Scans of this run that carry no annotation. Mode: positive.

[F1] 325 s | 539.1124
539.1092, 100%; 537.0872, 4%; 480.1005, 8%; 450.0908, 4%; 423.0800, 3%; 422.0820, 3%
406.0957, 4%; 395.0805, 3%; 195.0414, 3%; 184.0717, 4%

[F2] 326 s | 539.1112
539.1119, 100%; 537.0922, 4%; 481.0927, 7%; 480.0982, 14%; 450.0775, 4%; 422.8482, 4%
408.1092, 4%; 394.1035, 4%; 341.0691, 4%; 184.0767, 9%

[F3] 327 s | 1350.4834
1143.6346, 25%; 473.2364, 19%; 453.2455, 25%; 436.2508, 25%; 340.1589, 20%; 339.2512, 17%
268.1668, 39%; 226.1183, 100%; 211.1464, 33%; 183.1486, 24%

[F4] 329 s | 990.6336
624.3678, 21%; 436.2570, 29%; 354.1781, 21%; 339.2006, 22%; 323.1758, 27%; 226.1185, 100%
211.1436, 47%; 198.1245, 39%; 197.1281, 24%; 183.1486, 50%

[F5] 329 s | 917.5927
729.4086, 28%; 640.3762, 36%; 624.3708, 27%; 507.2207, 32%; 354.1773, 43%; 323.1727, 39%
226.1182, 100%; 211.1444, 69%; 183.1500, 63%; 129.1009, 27%

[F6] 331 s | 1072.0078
624.3682, 23%; 533.3080, 22%; 511.2846, 23%; 470.2433, 21%; 453.2469, 32%; 436.2522, 33%
354.1773, 23%; 226.1186, 100%; 211.1444, 38%; 183.1498, 51%

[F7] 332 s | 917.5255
640.3765, 25%; 436.2527, 28%; 354.1757, 36%; 226.1579, 26%; 226.1165, 100%; 211.1443, 53%
198.1236, 29%; 197.1262, 23%; 183.1500, 47%; 169.1326, 23%

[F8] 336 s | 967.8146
512.2982, 14%; 487.2949, 13%; 473.2381, 16%; 243.1416, 16%; 226.1183, 100%; 217.1330, 19%
211.1415, 17%; 198.1201, 17%; 184.1466, 21%; 183.1497, 37%

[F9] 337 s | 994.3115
511.2834, 23%; 436.2548, 25%; 354.1754, 23%; 230.1152, 19%; 228.1319, 18%; 227.1205, 27%
226.1184, 100%; 211.1425, 55%; 198.1223, 35%; 183.1472, 48%

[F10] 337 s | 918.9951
640.3735, 20%; 507.2209, 19%; 453.2394, 22%; 436.2529, 27%; 323.1721, 24%; 226.1184, 100%
211.1448, 62%; 198.1235, 28%; 183.1485, 29%; 169.1322, 32%

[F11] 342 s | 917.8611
640.3762, 25%; 624.3730, 26%; 354.1784, 42%; 323.1720, 40%; 245.1311, 32%; 226.1183, 100%
211.1439, 72%; 198.1210, 27%; 183.1499, 76%; 101.0735, 29%

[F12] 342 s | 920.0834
453.2442, 21%; 410.2358, 21%; 354.1754, 23%; 323.1649, 27%; 226.1193, 100%; 211.1438, 32%
198.1217, 34%; 183.1492, 63%; 115.0879, 25%; 110.0726, 27%

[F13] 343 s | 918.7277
663.4230, 25%; 624.3720, 29%; 507.2278, 36%; 453.2375, 27%; 354.1791, 29%; 226.1188, 100%
217.1362, 39%; 211.1445, 57%; 183.1470, 53%; 181.0981, 25%

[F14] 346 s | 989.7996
625.3765, 24%; 624.3664, 27%; 511.2917, 24%; 453.2483, 28%; 436.2555, 39%; 323.1719, 33%
227.1238, 31%; 226.1176, 100%; 211.1425, 45%; 183.1495, 47%

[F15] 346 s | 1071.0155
640.8903, 27%; 640.3813, 32%; 624.3653, 57%; 436.2539, 35%; 354.1816, 21%; 327.1670, 25%
323.1698, 22%; 226.1187, 100%; 211.1443, 54%; 183.1472, 47%

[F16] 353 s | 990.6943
624.3675, 15%; 533.2949, 15%; 354.1770, 15%; 327.1728, 19%; 323.1689, 18%; 226.1188, 100%
211.1476, 36%; 198.1236, 19%; 183.1473, 34%; 183.1120, 14%

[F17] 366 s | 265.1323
265.1320, 100%; 249.1281, 4%; 248.1248, 18%; 247.2983, 3%; 247.1218, 86%; 230.1126, 4%
229.1100, 29%; 211.0987, 26%; 154.0309, 2%; 138.0696, 3%

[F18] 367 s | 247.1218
247.1218, 100%; 229.1126, 42%; 212.1037, 19%; 211.0988, 12%; 203.0584, 8%; 165.1177, 8%
141.1071, 8%; 124.9891, 7%; 121.0874, 9%; 110.9792, 16%

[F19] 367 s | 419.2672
419.2684, 3%; 401.2601, 2%; 283.1419, 7%; 266.1368, 7%; 265.1326, 100%; 248.1262, 4%
247.1209, 50%; 230.1159, 3%; 229.1107, 18%; 211.1008, 13%

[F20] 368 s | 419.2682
283.1406, 9%; 267.1433, 4%; 266.1351, 9%; 265.1328, 100%; 248.1297, 8%; 247.1225, 53%
229.1123, 16%; 211.1011, 14%; 133.0599, 4%; 131.0075, 3%

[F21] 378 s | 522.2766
520.3437, 24%; 502.3321, 9%; 482.2324, 8%; 481.2284, 22%; 461.2015, 12%; 337.2737, 12%
184.0727, 100%; 125.0003, 9%; 104.1068, 12%; 86.0986, 11%

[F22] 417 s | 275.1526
275.1534, 100%; 259.1769, 2%; 258.1468, 9%; 257.1410, 31%; 256.2592, 2%; 240.1389, 4%
239.1313, 22%; 215.0940, 2%; 171.0823, 2%; 165.0063, 2%

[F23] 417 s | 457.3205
311.1807, 3%; 294.1636, 5%; 293.1631, 38%; 277.1875, 4%; 277.1560, 2%; 276.1579, 12%
275.1526, 100%; 258.1451, 3%; 257.1418, 18%; 239.1312, 10%

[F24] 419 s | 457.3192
294.1638, 11%; 293.1624, 52%; 277.1823, 7%; 276.1574, 15%; 275.3103, 2%; 275.1523, 100%
258.1425, 2%; 257.1421, 30%; 239.1298, 15%; 146.9947, 2%

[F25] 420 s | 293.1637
293.1627, 27%; 276.1606, 8%; 275.1520, 100%; 258.1483, 4%; 257.1425, 32%; 239.1301, 16%
197.9654, 3%; 183.0215, 2%; 149.0179, 3%; 82.9812, 3%

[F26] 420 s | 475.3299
457.3152, 4%; 311.1783, 7%; 309.1385, 5%; 294.1666, 10%; 293.1639, 30%; 276.1591, 17%
275.1539, 100%; 258.1499, 5%; 257.1458, 9%; 239.1335, 5%

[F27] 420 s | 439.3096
294.1677, 12%; 293.1628, 73%; 276.1540, 9%; 275.2426, 7%; 275.1529, 100%; 257.1408, 24%
239.1322, 11%; 228.0640, 7%; 201.0088, 7%; 131.0116, 8%

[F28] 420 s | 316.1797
297.1534, 6%; 294.1594, 6%; 293.1651, 44%; 276.1562, 26%; 275.1529, 100%; 257.1434, 28%
239.1335, 26%; 192.1254, 6%; 150.0685, 6%; 149.0577, 7%

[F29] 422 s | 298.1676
293.1622, 25%; 276.1573, 13%; 275.1540, 100%; 257.1419, 54%; 221.9213, 8%; 208.9823, 8%
169.1266, 13%; 117.9884, 8%; 95.0866, 18%; 84.9590, 9%

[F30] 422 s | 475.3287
319.0015, 7%; 311.1720, 5%; 294.1558, 5%; 293.1631, 41%; 276.1542, 6%; 275.1524, 100%
257.1445, 13%; 239.1304, 15%; 148.9876, 6%; 98.9750, 5%

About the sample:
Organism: Homo sapiens
Mass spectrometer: maXis
Method: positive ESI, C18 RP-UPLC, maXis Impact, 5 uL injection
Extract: methanol-water (4:1)
Material: breast milk
Clinical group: healthy
